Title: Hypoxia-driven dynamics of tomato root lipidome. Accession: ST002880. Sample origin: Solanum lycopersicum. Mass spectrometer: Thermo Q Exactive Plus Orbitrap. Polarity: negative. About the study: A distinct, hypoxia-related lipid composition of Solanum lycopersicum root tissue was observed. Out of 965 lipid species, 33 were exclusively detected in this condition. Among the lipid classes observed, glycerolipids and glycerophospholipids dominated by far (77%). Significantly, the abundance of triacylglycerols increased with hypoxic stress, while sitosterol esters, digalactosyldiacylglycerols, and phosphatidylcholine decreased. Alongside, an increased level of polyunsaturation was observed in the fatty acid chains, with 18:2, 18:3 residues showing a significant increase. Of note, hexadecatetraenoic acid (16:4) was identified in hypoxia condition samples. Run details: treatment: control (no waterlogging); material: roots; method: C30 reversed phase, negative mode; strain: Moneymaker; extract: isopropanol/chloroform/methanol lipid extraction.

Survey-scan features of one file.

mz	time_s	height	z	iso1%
117.918	466	3.4e5	-	-
115.878	466	6.8e4	-	-
214.909	466	6.0e4	-	-
145.086	468	6.6e4	-	-
115.915	470	8.8e4	-	-
100.924	470	2.5e5	-	-
112.980	470	9.6e4	-	-
144.917	470	7.7e4	-	-
112.945	471	8.6e4	-	-
144.865	471	6.2e4	-	-
213.910	471	1.7e5	-	-
113.024	473	8.7e4	-	-
115.960	473	6.3e4	-	-
112.946	474	9.0e4	-	-
144.866	474	6.4e4	-	-
134.893	474	4.3e5	-	-
144.916	475	7.4e4	-	-
112.981	476	9.7e4	-	-
115.915	476	8.0e4	-	-
115.960	477	7.4e4	-	-
144.979	477	6.5e4	-	-
327.290	478	8.3e4	-	-
134.920	479	1.2e5	-	-
112.945	479	8.0e4	-	-
115.878	479	6.4e4	-	-
113.023	480	1.2e5	-	-
112.980	480	9.7e4	-	-
144.978	480	6.3e4	-	-
729.178	480	6.9e4	-	-
144.979	481	7.0e4	-	-
669.458	483	2.0e5	1	37
112.980	483	1.2e5	-	-
112.945	483	1.1e5	-	-
115.879	483	7.0e4	-	-
144.866	483	6.4e4	-	-
115.915	483	8.5e4	-	-
144.916	483	7.6e4	-	-
131.914	484	2.5e5	-	-
145.049	485	1.7e5	1	11
113.022	486	7.9e4	-	-
115.915	486	7.5e4	-	-
146.922	488	1.2e5	-	-
399.348	489	6.1e4	1	29
112.980	489	1.4e5	-	-
158.967	489	6.9e4	-	-
542.164	490	7.4e4	1	38
113.023	491	1.4e5	-	-
134.920	491	9.5e4	-	-
115.960	491	6.7e4	-	-
113.987	491	4.2e5	-	-
134.893	491	3.5e5	-	-
115.879	492	7.1e4	-	-
115.915	492	6.3e4	-	-
142.928	494	5.2e5	-	-
144.917	494	6.9e4	-	-
144.917	494	6.4e4	-	-
117.918	494	2.9e5	-	-
131.914	494	2.1e5	-	-
113.023	497	1.8e5	-	-
115.960	497	7.4e4	-	-
428.187	497	2.8e5	1	30
593.406	497	1.5e5	1	37
248.960	497	1.3e5	-	-
158.990	497	1.1e5	-	-
280.898	497	6.4e4	-	-
271.016	497	6.1e4	-	-
113.925	498	4.9e5	-	-
113.987	498	4.5e5	-	-
383.189	498	2.6e5	1	23
112.980	498	1.5e5	-	-
149.936	499	4.3e5	-	-
117.918	499	3.0e5	-	-
114.933	499	2.8e5	-	-
112.946	499	1.4e5	-	-
190.887	499	8.3e4	-	-
115.879	499	7.0e4	-	-
135.893	499	7.3e4	-	-
113.987	500	4.2e5	-	-
112.945	500	1.3e5	-	-
159.039	500	6.1e4	-	-
112.980	501	1.4e5	-	-
115.959	501	6.6e4	-	-
117.935	502	4.6e5	-	-
146.922	503	1.3e5	-	-
113.024	503	1.3e5	-	-
142.928	505	3.9e5	-	-
113.925	505	4.5e5	-	-
100.924	505	2.1e5	-	-
112.980	505	1.4e5	-	-
115.915	505	6.6e4	-	-
115.879	505	6.2e4	-	-
261.914	507	7.9e4	-	-
100.924	508	1.8e5	-	-
112.981	509	1.3e5	-	-
624.424	509	2.6e5	1	32
619.421	511	2.2e5	1	43
121.028	511	1.4e5	-	-
113.023	512	1.4e5	-	-
117.935	512	5.0e5	-	-
112.946	513	1.3e5	-	-
115.915	514	6.3e4	-	-
113.925	514	4.4e5	-	-
131.914	514	2.1e5	-	-
117.918	516	2.6e5	-	-
837.482	517	1.9e5	1	60
201.858	517	9.4e4	-	-
336.855	517	8.9e4	1	15
144.916	517	6.1e4	-	-
142.928	518	4.5e5	-	-
134.893	518	3.6e5	-	-
113.023	518	1.5e5	-	-
115.915	518	6.7e4	-	-
144.917	518	6.2e4	-	-
853.487	519	3.7e5	1	47
117.918	519	3.0e5	-	-
304.898	519	6.8e4	-	-
199.850	520	2.2e5	1	22
115.880	520	6.3e4	-	-
303.898	522	2.9e5	-	-
113.023	522	1.5e5	-	-
334.854	522	6.3e4	-	-
112.980	523	1.5e5	-	-
594.378	523	1.2e5	1	38
158.990	524	8.9e4	-	-
115.915	524	6.3e4	-	-
142.928	525	4.5e5	-	-
134.894	525	3.6e5	-	-
115.959	525	6.8e4	-	-
113.925	525	4.7e5	-	-
118.923	525	3.4e5	-	-
117.918	525	3.2e5	-	-
114.933	525	2.7e5	-	-
100.924	525	2.6e5	-	-
145.049	525	1.9e5	-	-
274.896	526	6.2e4	-	-
144.916	526	6.7e4	-	-
112.980	527	1.4e5	-	-
112.945	527	1.3e5	-	-
115.915	527	6.9e4	-	-
115.878	527	6.2e4	-	-
130.928	528	1.7e5	-	-
160.934	529	9.1e4	-	-
142.928	529	4.4e5	-	-
100.924	529	2.4e5	-	-
158.990	530	1.0e5	-	-
113.023	532	1.4e5	-	-
100.924	532	2.1e5	-	-
417.876	533	7.8e4	-	-
112.980	534	1.4e5	-	-
112.946	534	1.3e5	-	-
257.908	534	1.3e5	-	-
115.915	534	6.7e4	-	-
112.987	536	1.4e5	-	-
142.928	537	4.7e5	-	-
134.893	537	3.5e5	-	-
113.023	537	1.6e5	-	-
100.924	537	2.4e5	-	-
118.923	538	3.5e5	-	-
112.945	538	1.3e5	-	-
113.925	538	5.1e5	-	-
607.421	538	1.2e5	1	44
115.879	538	6.7e4	-	-
130.928	539	1.8e5	-	-
112.980	539	1.4e5	-	-
146.922	539	1.1e5	-	-
115.915	539	7.3e4	-	-
117.918	541	3.0e5	-	-
112.980	541	1.5e5	-	-
115.915	541	7.7e4	-	-
144.916	541	6.7e4	-	-
115.960	542	7.1e4	-	-
101.932	542	2.7e5	-	-
113.024	542	1.3e5	-	-
158.990	543	9.5e4	-	-
134.920	544	1.1e5	-	-
158.981	544	7.8e4	-	-
113.022	545	1.5e5	-	-
765.471	545	1.0e5	1	44
158.967	546	7.9e4	-	-
115.915	546	7.8e4	-	-
137.023	546	6.5e4	-	-
131.914	547	2.0e5	-	-
796.513	547	1.2e5	-	-
159.038	547	6.1e4	-	-
149.936	548	4.1e5	-	-
115.959	549	7.0e4	-	-
158.969	549	6.1e4	-	-
113.925	551	5.1e5	-	-
117.918	551	3.0e5	-	-
121.028	551	1.5e5	-	-
620.425	551	7.4e4	-	-
115.915	551	7.3e4	-	-
112.981	552	9.2e4	-	-
619.421	553	1.9e5	-	-
112.945	553	1.3e5	-	-
115.879	553	7.1e4	-	-
158.910	553	6.2e4	-	-
130.928	555	1.9e5	-	-
118.925	555	1.6e5	-	-
103.039	555	9.5e4	-	-
115.915	555	8.1e4	-	-
149.936	556	3.9e5	-	-
112.980	556	1.5e5	-	-
160.978	556	1.2e5	-	-
134.920	556	1.0e5	-	-
158.989	556	9.5e4	-	-
158.968	556	7.6e4	-	-
144.916	556	6.4e4	-	-
112.981	557	1.3e5	-	-
115.915	557	7.0e4	-	-
112.946	558	1.2e5	-	-
158.990	559	8.8e4	-	-
113.987	559	4.7e5	-	-
157.049	559	6.1e4	-	-
871.184	560	9.1e4	1	70
113.022	561	1.5e5	-	-
112.981	561	1.5e5	-	-
803.197	562	4.9e5	1	65
248.960	562	1.4e5	-	-
112.945	562	1.2e5	-	-
239.059	562	1.0e5	-	-
158.990	562	9.1e4	-	-
113.987	563	4.3e5	-	-
112.980	563	1.3e5	-	-
146.922	563	1.1e5	-	-
633.437	563	1.0e5	1	38
113.023	564	1.5e5	-	-
117.918	564	1.5e5	-	-
116.920	565	5.1e5	-	-
477.395	565	3.0e5	1	32
591.388	565	7.1e4	1	48
113.925	566	2.3e5	-	-
145.049	566	1.8e5	-	-
133.922	566	2.0e5	-	-
638.440	566	1.1e5	1	33
142.928	567	2.3e5	-	-
113.023	567	1.4e5	-	-
708.461	567	7.4e4	1	37
113.925	571	1.8e5	-	-
103.039	571	9.1e4	-	-
117.935	573	2.6e5	-	-
839.498	573	1.7e5	1	53
112.980	573	1.0e5	-	-
817.487	575	1.6e5	1	52
109.066	576	1.2e5	-	-
109.178	576	7.0e4	-	-
156.980	576	3.6e5	-	-
112.980	576	1.1e5	-	-
113.925	577	3.4e5	-	-
142.928	579	2.9e5	-	-
113.925	579	3.5e5	-	-
100.924	579	1.8e5	-	-
113.023	579	1.4e5	-	-
608.393	579	9.2e4	1	32
117.935	580	5.1e5	-	-
216.879	581	2.3e5	-	-
117.918	581	2.2e5	-	-
190.887	581	1.1e5	-	-
259.900	582	1.8e5	-	-
135.893	582	6.0e4	-	-
550.387	582	4.1e5	1	33
691.434	582	7.9e4	-	-
220.877	583	2.5e5	-	-
117.918	583	2.2e5	-	-
218.877	583	1.4e5	-	-
334.854	583	7.1e4	-	-
136.890	583	1.7e5	-	-
838.433	583	7.5e4	1	62
184.889	583	6.6e4	-	-
222.878	584	3.9e5	-	-
142.928	584	3.5e5	-	-
200.858	584	3.0e5	-	-
224.880	584	1.6e5	-	-
256.906	584	9.1e4	-	-
201.858	584	6.9e4	-	-
188.887	584	6.7e4	-	-
187.888	584	6.3e4	-	-
113.925	585	3.6e5	-	-
219.878	585	2.5e5	1	5
336.855	585	9.1e4	-	-
621.437	585	3.1e5	1	43
791.494	586	9.8e4	1	52
806.497	586	1.4e5	1	52
112.945	587	1.4e5	-	-
158.967	588	6.1e4	-	-
112.980	589	1.3e5	-	-
817.487	589	9.7e4	1	41
112.980	589	1.2e5	-	-
158.990	591	1.1e5	-	-
810.529	591	9.8e4	1	49
113.925	591	3.2e5	-	-
176.912	591	6.0e4	-	-
113.023	593	1.8e5	-	-
112.980	593	1.7e5	-	-
789.515	593	8.9e4	1	59
158.968	593	7.1e4	-	-
115.915	593	6.7e4	-	-
113.987	594	4.6e5	-	-
129.018	594	6.7e4	-	-
113.925	595	4.5e5	-	-
142.928	595	4.2e5	-	-
117.918	595	2.5e5	-	-
115.879	595	6.4e4	-	-
158.981	595	6.1e4	-	-
112.946	596	1.4e5	-	-
160.934	596	9.7e4	-	-
772.513	596	2.3e5	1	49
213.910	596	1.7e5	-	-
199.850	596	1.4e5	-	-
162.892	596	8.2e4	-	-
160.891	596	7.2e4	-	-
330.857	596	6.3e4	-	-
117.918	597	2.7e5	-	-
112.981	597	1.6e5	-	-
210.916	597	9.9e4	-	-
101.932	598	2.5e5	-	-
257.908	598	9.5e4	-	-
149.936	598	3.7e5	-	-
303.898	598	1.9e5	-	-
117.924	598	1.0e5	-	-
144.916	598	6.1e4	-	-
133.922	600	3.7e5	1	11
805.487	600	1.2e5	1	42
112.944	600	1.1e5	-	-
145.925	600	1.0e5	-	-
342.855	600	7.6e4	-	-
102.930	600	7.2e4	-	-
130.928	601	2.0e5	-	-
115.923	601	7.1e4	-	-
145.930	602	2.6e5	-	-
729.471	602	1.1e5	1	43
101.923	602	6.9e4	-	-
115.916	602	6.5e4	-	-
100.924	603	2.3e5	-	-
112.980	603	1.3e5	-	-
201.858	603	8.3e4	-	-
115.915	603	7.2e4	-	-
333.856	603	6.6e4	-	-
149.936	603	3.6e5	-	-
115.960	603	6.6e4	-	-
118.923	604	3.5e5	-	-
113.023	604	1.7e5	-	-
764.487	605	2.6e5	1	47
158.990	605	9.9e4	-	-
101.923	606	6.3e4	-	-
824.544	607	9.4e4	1	61
142.928	607	3.8e5	-	-
158.989	608	9.3e4	-	-
778.503	609	7.4e4	1	66
798.529	610	4.6e5	1	47
112.980	610	1.5e5	-	-
722.476	611	1.7e5	1	46
920.595	611	1.7e5	1	51
112.945	611	1.4e5	-	-
113.022	611	1.2e5	-	-
103.039	613	1.1e5	-	-
113.987	613	4.9e5	-	-
667.530	613	1.2e5	1	56
112.989	613	7.1e4	-	-
567.390	614	1.6e5	1	38
752.523	614	6.9e4	1	49
158.981	614	6.6e4	-	-
115.879	614	6.4e4	-	-
142.928	615	4.5e5	-	-
131.914	615	1.8e5	-	-
112.981	615	1.3e5	-	-
134.920	615	1.1e5	-	-
118.935	615	8.5e4	-	-
729.471	615	7.9e4	-	-
115.916	615	6.2e4	-	-
156.980	616	5.0e5	-	-
113.023	616	1.7e5	-	-
112.980	616	1.4e5	-	-
115.915	616	6.7e4	-	-
115.960	616	6.7e4	-	-
147.920	616	7.9e4	-	-
957.579	616	7.6e4	-	-
146.921	617	2.0e5	-	-
793.511	617	1.0e5	-	-
158.989	617	9.9e4	-	-
158.968	617	6.9e4	-	-
113.925	617	4.6e5	-	-
815.498	617	3.2e5	1	41
117.918	617	3.0e5	-	-
114.933	617	2.5e5	-	-
160.917	617	1.7e5	-	-
652.456	617	1.5e5	1	48
118.925	617	1.3e5	-	-
146.926	617	1.1e5	-	-
144.928	617	6.0e4	-	-
684.461	618	1.8e5	1	48
717.471	618	1.5e5	1	40
112.946	618	1.3e5	-	-
744.527	619	1.2e5	1	55
114.988	619	1.1e5	-	-
112.988	620	1.6e5	-	-
158.990	620	9.0e4	-	-
594.435	620	1.5e5	1	48
248.960	620	1.4e5	-	-
776.553	620	1.2e5	1	47
